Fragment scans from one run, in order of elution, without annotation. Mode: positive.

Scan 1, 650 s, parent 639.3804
158.9641 48
199.0982 55
200.0935 53
226.9483 76
244.1834 59
284.2781 56
311.2949 100
358.2475 51
362.9259 49
438.1755 51
514.2533 57
569.3114 90
604.3369 52
637.4009 66

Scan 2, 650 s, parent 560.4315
142.9410 69
158.9666 74
241.1577 81
256.2727 83
288.9265 87
293.1375 100
301.1497 84
305.0023 76
334.1312 90
389.3330 73
415.7458 74
473.3556 74
523.3040 83
557.4422 96

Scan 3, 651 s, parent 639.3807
179.1588 41
283.2663 71
311.2959 74
365.3636 41
380.2526 42
504.4515 61
505.4410 62
569.3060 100
595.4603 42
607.3684 44
629.4596 78
636.5208 48
637.6395 45
637.7702 40

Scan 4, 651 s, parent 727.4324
107.0859 42
120.9954 49
186.0673 45
226.9520 75
311.2234 40
453.1138 45
478.2605 49
657.3770 49
681.4905 63
685.4271 100
686.4408 48
723.4965 62
724.4816 40
725.4431 40

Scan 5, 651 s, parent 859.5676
226.9489 13
286.1557 11
438.5032 36
439.5065 19
441.2965 100
442.3013 28
443.3080 13
467.2590 12
721.4837 67
722.4835 43
723.4940 19
724.4955 15
855.6605 12
857.6351 27

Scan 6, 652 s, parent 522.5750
142.9437 21
236.2349 17
270.3178 35
442.2971 19
455.3157 100
456.3113 20
488.4328 18
498.9836 15
503.3088 20
519.3278 18
519.4473 16
519.8215 20
520.3251 34
520.5772 34

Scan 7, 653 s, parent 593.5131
166.1433 93
184.8857 65
229.0746 48
270.2066 47
294.9517 38
302.2177 74
311.2427 50
317.1143 46
325.2594 100
326.2706 56
499.3838 43
587.3880 38
590.4302 87
591.4088 78

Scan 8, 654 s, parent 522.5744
127.0365 22
226.9512 23
265.2755 22
270.3146 45
320.8634 25
455.3114 100
485.3077 25
485.7886 21
506.4514 27
519.3081 27
520.3036 27
520.3334 22
520.3996 36
520.5759 65

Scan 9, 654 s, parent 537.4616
121.1050 41
200.1977 43
226.9502 61
234.1203 68
266.0020 52
401.9682 50
434.2478 41
453.7839 57
507.3142 43
520.3912 40
534.3743 50
535.2673 42
535.3284 100
535.4652 55

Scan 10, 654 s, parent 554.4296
218.1951 24
279.2199 24
311.2975 31
329.3178 24
354.1799 28
371.2265 26
484.3822 24
506.3323 33
534.4218 25
550.6238 39
551.3503 100
551.6306 73
552.3564 67
552.6087 36

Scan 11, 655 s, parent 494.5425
116.0538 15
127.1465 15
158.0255 11
226.9541 26
236.1068 11
389.1800 13
454.2885 11
454.8146 14
455.3122 100
455.3878 12
456.3213 27
457.3233 15
492.3071 19
492.5356 22

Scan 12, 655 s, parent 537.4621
122.0968 52
166.0927 38
265.9620 100
284.3339 33
310.2446 32
401.9317 33
456.3219 43
485.8237 33
516.4778 49
529.3724 32
534.3760 36
534.4553 53
535.3215 88
535.4576 46

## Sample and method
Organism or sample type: Cyanobacteria
MS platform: maXis
Preparation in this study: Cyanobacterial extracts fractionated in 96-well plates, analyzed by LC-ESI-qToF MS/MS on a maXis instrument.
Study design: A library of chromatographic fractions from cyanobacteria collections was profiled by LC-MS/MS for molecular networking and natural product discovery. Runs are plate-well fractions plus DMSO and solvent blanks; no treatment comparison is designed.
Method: LC-ESI-qToF MS/MS, maXis
Dataset: Cyanobacteria
Accession: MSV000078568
